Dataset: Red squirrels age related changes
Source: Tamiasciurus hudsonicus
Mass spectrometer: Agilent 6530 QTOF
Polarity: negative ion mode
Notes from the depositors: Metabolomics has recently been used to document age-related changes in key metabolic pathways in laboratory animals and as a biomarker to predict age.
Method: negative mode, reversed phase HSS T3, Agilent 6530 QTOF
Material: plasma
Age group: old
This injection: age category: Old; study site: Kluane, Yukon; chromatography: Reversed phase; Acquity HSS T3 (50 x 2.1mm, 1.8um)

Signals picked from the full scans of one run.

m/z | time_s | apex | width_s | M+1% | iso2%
101.024 | 1594 | 2.7e3 | 15 | - | -
102.954 | 1594 | 1.9e3 | 5 | - | -
778.577 | 1594 | 1.3e3 | 6 | - | -
654.560 | 1594 | 2.6e3 | 6 | 51 | 40
902.607 | 1595 | 1.3e3 | 7 | 63 | -
834.622 | 1596 | 3.7e3 | 7 | 49 | 17
173.957 | 1597 | 3.9e3 | 20 | - | -
993.650 | 1597 | 3.6e3 | 7 | 59 | 19
640.587 | 1597 | 3.2e3 | 5 | 46 | 19
703.511 | 1597 | 2.6e3 | 6 | 52 | 54
983.621 | 1597 | 2.0e3 | 7 | 63 | 51
164.917 | 1597 | 1.7e3 | 3 | - | -
925.662 | 1598 | 8.1e3 | 7 | 63 | 23
847.646 | 1598 | 6.1e3 | 7 | 56 | 54
630.560 | 1598 | 5.9e3 | 5 | 42 | 46
726.534 | 1598 | 5.1e3 | 6 | 58 | 25
915.633 | 1598 | 3.0e3 | 7 | 56 | 53
943.621 | 1598 | 2.8e3 | 8 | 75 | 31
983.615 | 1598 | 1.9e3 | 6 | - | -
362.946 | 1599 | 2.1e3 | 21 | - | -
207.923 | 1599 | 2.2e3 | 81 | - | -
164.925 | 1600 | 2.2e3 | 3 | - | -
754.576 | 1601 | 1.4e3 | 7 | 58 | -
971.661 | 1602 | 2.2e3 | 6 | 64 | -
769.568 | 1603 | 1.8e3 | 6 | - | -
776.550 | 1603 | 2.0e3 | 6 | 58 | 28
680.574 | 1603 | 1.4e3 | 8 | 51 | 61
768.565 | 1604 | 3.6e3 | 7 | - | -
173.929 | 1605 | 5.0e3 | 6 | - | -
242.940 | 1606 | 1.3e3 | 5 | - | -
629.493 | 1607 | 3.6e3 | 6 | 46 | 39
928.625 | 1608 | 2.6e3 | 14 | - | -
303.898 | 1608 | 1.4e3 | 32 | - | -
860.638 | 1609 | 6.1e3 | 13 | 54 | -
102.943 | 1609 | 3.0e3 | 6 | - | -
289.919 | 1609 | 1.7e3 | 65 | - | -
929.626 | 1609 | 1.3e3 | 15 | 56 | -
642.560 | 1610 | 5.1e3 | 8 | 44 | 42
173.928 | 1610 | 5.0e3 | 41 | - | -
652.588 | 1610 | 2.6e3 | 7 | 44 | -
138.893 | 1610 | 1.5e3 | 6 | - | -
738.534 | 1610 | 5.2e3 | 8 | 57 | 25
231.930 | 1610 | 1.3e3 | 47 | - | -
321.210 | 1611 | 1.6e3 | 36 | - | -
850.611 | 1613 | 1.5e3 | 13 | - | -
679.508 | 1613 | 1.3e3 | 6 | 47 | 38
700.602 | 1614 | 5.1e3 | 6 | 54 | 49
710.630 | 1614 | 2.4e3 | 6 | 65 | 22
164.919 | 1615 | 1.6e3 | 3 | - | -
199.850 | 1616 | 1.3e3 | 16 | - | -
756.590 | 1618 | 2.6e3 | 6 | 41 | -
599.320 | 1619 | 7.7e3 | 19 | - | -
249.843 | 1619 | 1.3e3 | 69 | - | -
887.567 | 1620 | 2.1e3 | 49 | - | -
230.871 | 1621 | 1.8e3 | 36 | - | -
600.324 | 1622 | 2.4e3 | 22 | - | -
164.924 | 1624 | 1.9e3 | 5 | - | -
135.897 | 1624 | 1.3e3 | 28 | - | -
665.537 | 1626 | 3.5e3 | 6 | 43 | 15
679.508 | 1627 | 1.5e3 | 7 | 50 | 51
218.956 | 1629 | 1.4e3 | 24 | - | -
303.898 | 1629 | 1.4e3 | 26 | - | -
845.676 | 1630 | 8.7e3 | 8 | 52 | 20
913.662 | 1630 | 3.4e3 | 8 | 59 | 22
835.646 | 1630 | 2.2e3 | 9 | 59 | 52
981.651 | 1630 | 1.7e3 | 8 | 60 | -
164.918 | 1632 | 1.6e3 | 4 | - | -
903.631 | 1632 | 1.4e3 | 9 | 62 | -
102.933 | 1633 | 3.4e3 | 7 | - | -
132.869 | 1633 | 1.4e3 | 68 | - | -
102.953 | 1634 | 2.6e3 | 7 | - | -
814.587 | 1634 | 1.7e3 | 10 | - | -
164.922 | 1635 | 2.0e3 | 10 | - | -
183.856 | 1637 | 1.6e3 | 77 | - | -
102.941 | 1638 | 3.5e3 | 9 | - | -
230.870 | 1638 | 2.1e3 | 6 | - | -
910.657 | 1639 | 1.9e3 | 8 | 72 | -
102.953 | 1641 | 2.5e3 | 8 | - | -
284.878 | 1642 | 1.7e3 | 46 | - | -
102.934 | 1642 | 3.3e3 | 8 | - | -
164.925 | 1643 | 1.8e3 | 11 | - | -
164.921 | 1645 | 1.7e3 | 11 | - | -
954.640 | 1646 | 2.1e3 | 9 | - | -
846.663 | 1646 | 1.7e3 | 8 | - | -
876.623 | 1646 | 1.3e3 | 11 | 51 | -
886.654 | 1646 | 5.7e3 | 9 | - | -
887.642 | 1647 | 3.6e3 | 6 | - | -
798.603 | 1647 | 1.3e3 | 8 | - | -
698.631 | 1648 | 5.2e3 | 7 | 49 | 14
782.580 | 1648 | 1.5e3 | 9 | 51 | -
255.231 | 1651 | 1.3e3 | 8 | - | -
218.957 | 1655 | 1.4e3 | 11 | - | -
750.556 | 1656 | 2.0e3 | 7 | - | -
135.897 | 1656 | 1.5e3 | 75 | - | -
164.920 | 1657 | 1.7e3 | 11 | - | -
174.883 | 1658 | 1.3e3 | 11 | - | -
230.871 | 1658 | 2.2e3 | 39 | - | -
207.921 | 1659 | 1.4e3 | 4 | - | -
102.953 | 1660 | 2.8e3 | 4 | - | -
102.933 | 1660 | 3.4e3 | 4 | - | -
692.619 | 1667 | 6.0e3 | 7 | 50 | 13
199.849 | 1668 | 1.3e3 | 30 | - | -
102.934 | 1669 | 3.7e3 | 3 | - | -
218.956 | 1672 | 1.3e3 | 16 | - | -
201.883 | 1672 | 1.3e3 | 9 | - | -
479.320 | 1672 | 1.9e3 | 25 | - | -
849.662 | 1677 | 3.0e3 | 8 | 56 | 48
917.649 | 1677 | 1.7e3 | 9 | 61 | -
860.540 | 1678 | 1.5e3 | 49 | - | -
927.678 | 1678 | 4.6e3 | 9 | 55 | 20
995.665 | 1678 | 2.0e3 | 9 | 67 | 27
218.957 | 1678 | 1.5e3 | 64 | - | -
115.955 | 1678 | 1.5e3 | 18 | - | -
164.923 | 1679 | 2.0e3 | 32 | - | -
201.887 | 1679 | 1.4e3 | 21 | - | -
173.927 | 1682 | 4.7e3 | 6 | - | -
164.919 | 1688 | 1.7e3 | 7 | - | -
682.594 | 1688 | 1.6e3 | 8 | - | -
778.567 | 1688 | 1.5e3 | 10 | 57 | -
230.871 | 1690 | 1.9e3 | 14 | - | -
102.933 | 1690 | 3.2e3 | 16 | - | -
102.954 | 1691 | 2.8e3 | 16 | - | -
668.621 | 1692 | 2.7e3 | 7 | 49 | -
754.567 | 1693 | 8.2e3 | 8 | 60 | -
658.591 | 1693 | 6.7e3 | 7 | 47 | 46
230.872 | 1697 | 2.0e3 | 23 | - | -
159.949 | 1698 | 1.3e3 | 6 | - | -
796.595 | 1699 | 1.5e3 | 9 | - | -
712.647 | 1700 | 5.5e3 | 8 | 49 | 14
102.934 | 1703 | 3.0e3 | 5 | - | -
102.953 | 1703 | 2.5e3 | 5 | - | -
657.524 | 1705 | 1.7e3 | 9 | 51 | 42
102.944 | 1706 | 2.7e3 | 9 | - | -
138.894 | 1706 | 1.3e3 | 5 | - | -
684.610 | 1706 | 1.8e3 | 8 | 55 | 44
780.583 | 1707 | 2.1e3 | 9 | 67 | -
199.851 | 1708 | 1.4e3 | 18 | - | -
180.973 | 1708 | 1.4e3 | 199 | - | -
764.567 | 1709 | 1.3e3 | 10 | - | -
764.576 | 1709 | 1.6e3 | 4 | - | -
230.873 | 1710 | 1.7e3 | 9 | - | -
207.923 | 1711 | 1.5e3 | 41 | - | -
201.885 | 1714 | 1.4e3 | 9 | - | -
835.535 | 1717 | 2.7e3 | 53 | - | -
230.873 | 1720 | 1.7e3 | 8 | - | -
102.942 | 1722 | 3.4e3 | 16 | - | -
836.539 | 1722 | 1.4e3 | 49 | - | -
102.933 | 1728 | 2.8e3 | 3 | - | -
102.954 | 1728 | 2.4e3 | 3 | - | -
164.924 | 1736 | 2.1e3 | 71 | - | -
188.903 | 1739 | 1.7e3 | 145 | - | -
230.872 | 1742 | 1.9e3 | 48 | - | -
102.933 | 1747 | 3.0e3 | 3 | - | -
188.903 | 1747 | 1.5e3 | 30 | - | -
159.949 | 1747 | 1.5e3 | 6 | - | -
201.888 | 1749 | 1.3e3 | 3 | - | -
102.943 | 1753 | 3.0e3 | 7 | - | -
672.608 | 1753 | 3.6e3 | 9 | 50 | 47
682.636 | 1753 | 1.4e3 | 10 | 52 | -
768.582 | 1754 | 4.1e3 | 9 | 63 | 25
914.686 | 1757 | 1.6e3 | 12 | - | -
102.934 | 1760 | 3.0e3 | 7 | - | -
164.923 | 1765 | 2.4e3 | 31 | - | -
230.875 | 1768 | 1.4e3 | 5 | - | -
102.944 | 1770 | 3.0e3 | 13 | - | -
778.589 | 1773 | 2.2e3 | 10 | 56 | -
711.625 | 1776 | 1.3e3 | 13 | 54 | -
102.954 | 1792 | 2.5e3 | 8 | - | -
164.920 | 1794 | 1.9e3 | 11 | - | -
102.933 | 1795 | 2.9e3 | 8 | - | -
